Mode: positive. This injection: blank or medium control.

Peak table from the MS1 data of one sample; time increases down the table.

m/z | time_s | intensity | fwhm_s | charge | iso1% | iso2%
297.960 | 1170 | 1.7e4 | 209 | - | - | -
274.057 | 1170 | 1.1e4 | 72 | - | - | -
150.051 | 1170 | 1.1e4 | 19 | - | - | -
197.117 | 1170 | 9.1e3 | 25 | - | - | -
199.108 | 1170 | 7.7e3 | 40 | - | - | -
123.037 | 1170 | 7.1e3 | 34 | - | - | -
174.149 | 1170 | 6.9e3 | 19 | - | - | -
212.105 | 1172 | 2.5e4 | 34 | - | - | -
151.123 | 1172 | 1.1e4 | 38 | - | - | -
179.064 | 1172 | 9.7e3 | 10 | - | - | -
113.046 | 1172 | 9.1e3 | 13 | - | - | -
126.128 | 1172 | 8.7e3 | 15 | - | - | -
170.997 | 1172 | 8.5e3 | 32 | - | - | -
215.102 | 1172 | 8.4e3 | 25 | - | - | -
244.227 | 1172 | 7.1e3 | 17 | - | - | -
173.092 | 1172 | 6.0e3 | 15 | - | - | -
296.926 | 1174 | 1.4e4 | 346 | - | - | -
119.086 | 1174 | 1.2e4 | 40 | - | - | -
229.143 | 1174 | 1.0e4 | 92 | - | - | -
198.112 | 1174 | 9.7e3 | 38 | - | - | -
164.143 | 1174 | 7.9e3 | 25 | - | - | -
192.102 | 1174 | 7.4e3 | 51 | - | - | -
250.987 | 1176 | 7.4e3 | 10 | - | - | -
181.097 | 1178 | 8.8e3 | 40 | - | - | -
97.040 | 1180 | 1.3e5 | 36 | - | - | -
212.084 | 1180 | 2.5e4 | 13 | - | - | -
219.174 | 1180 | 1.4e4 | 42 | - | - | -
172.169 | 1180 | 9.0e3 | 47 | - | - | -
135.076 | 1182 | 5.0e4 | 145 | - | - | -
168.113 | 1182 | 1.1e4 | 40 | - | - | -
125.082 | 1182 | 1.1e4 | 24 | - | - | -
685.202 | 1182 | 1.0e4 | 36 | - | - | -
98.060 | 1182 | 1.0e4 | 34 | - | - | -
247.096 | 1182 | 1.0e4 | 15 | - | - | -
228.123 | 1182 | 9.7e3 | 25 | - | - | -
82.049 | 1182 | 9.7e3 | 111 | - | - | -
151.112 | 1182 | 9.7e3 | 30 | - | - | -
220.169 | 1182 | 8.8e3 | 28 | - | - | -
127.075 | 1184 | 1.2e4 | 42 | - | - | -
159.157 | 1184 | 1.1e4 | 77 | - | - | -
236.073 | 1187 | 1.5e4 | 162 | - | - | -
206.154 | 1187 | 8.4e3 | 17 | - | - | -
179.010 | 1187 | 8.4e3 | 25 | - | - | -
538.162 | 1187 | 8.0e3 | 21 | - | - | -
162.128 | 1187 | 7.7e3 | 8 | - | - | -
159.121 | 1189 | 9.9e3 | 32 | - | - | -
199.096 | 1189 | 9.8e3 | 43 | - | - | -
87.092 | 1189 | 8.4e3 | 27 | - | - | -
114.128 | 1189 | 7.4e3 | 25 | - | - | -
153.077 | 1189 | 7.4e3 | 25 | - | - | -
125.060 | 1191 | 1.6e4 | 178 | - | - | -
142.097 | 1191 | 1.4e4 | 28 | - | - | -
156.040 | 1191 | 1.2e4 | 234 | - | - | -
183.138 | 1191 | 1.1e4 | 47 | - | - | -
82.014 | 1191 | 1.1e4 | 13 | - | - | -
111.081 | 1191 | 1.1e4 | 29 | - | - | -
211.133 | 1191 | 9.8e3 | 21 | - | - | -
241.216 | 1191 | 9.2e3 | 30 | - | - | -
223.096 | 1191 | 7.1e3 | 15 | - | - | -
114.055 | 1193 | 1.0e4 | 97 | - | - | -
98.097 | 1193 | 9.6e3 | 19 | - | - | -
258.156 | 1193 | 9.1e3 | 21 | - | - | -
226.143 | 1193 | 6.9e3 | 30 | - | - | -
223.169 | 1195 | 1.2e4 | 49 | - | - | -
112.062 | 1195 | 9.6e3 | 30 | - | - | -
251.200 | 1195 | 8.4e3 | 72 | - | - | -
123.037 | 1195 | 7.4e3 | 26 | - | - | -
180.003 | 1197 | 9.9e3 | 38 | - | - | -
132.081 | 1197 | 8.7e3 | 30 | - | - | -
280.983 | 1199 | 1.1e4 | 72 | - | - | -
365.206 | 1199 | 1.0e4 | 21 | - | - | -
212.105 | 1202 | 2.5e4 | 24 | - | - | -
118.091 | 1202 | 1.9e4 | 24 | - | - | -
284.196 | 1202 | 1.1e4 | 24 | - | - | -
196.017 | 1202 | 1.0e4 | 34 | - | - | -
251.978 | 1202 | 1.0e4 | 34 | - | - | -
359.204 | 1202 | 8.5e3 | 21 | - | - | -
215.973 | 1202 | 8.0e3 | 24 | - | - | -
176.139 | 1202 | 7.3e3 | 79 | - | - | -
211.169 | 1202 | 7.3e3 | 21 | - | - | -
170.056 | 1202 | 6.2e3 | 13 | - | - | -
100.112 | 1204 | 1.2e5 | 139 | - | - | -
91.055 | 1204 | 1.7e4 | 39 | - | - | -
177.148 | 1204 | 1.0e4 | 11 | - | - | -
102.128 | 1206 | 1.3e5 | 15 | - | - | -
147.055 | 1206 | 9.0e3 | 30 | - | - | -
218.138 | 1206 | 8.8e3 | 32 | - | - | -
121.029 | 1206 | 8.6e3 | 26 | - | - | -
154.049 | 1206 | 7.8e3 | 32 | - | - | -
79.030 | 1206 | 6.6e3 | 19 | - | - | -
89.060 | 1208 | 1.2e4 | 45 | - | - | -
119.085 | 1208 | 8.9e3 | 8 | - | - | -
120.066 | 1208 | 8.3e3 | 26 | - | - | -
152.100 | 1208 | 7.3e3 | 15 | - | - | -
198.062 | 1208 | 6.5e3 | 21 | - | - | -
168.946 | 1210 | 1.2e4 | 15 | - | - | -
147.113 | 1210 | 1.2e4 | 115 | - | - | -
151.123 | 1210 | 1.1e4 | 39 | - | - | -
197.117 | 1210 | 1.1e4 | 28 | - | - | -
257.967 | 1210 | 9.2e3 | 17 | - | - | -
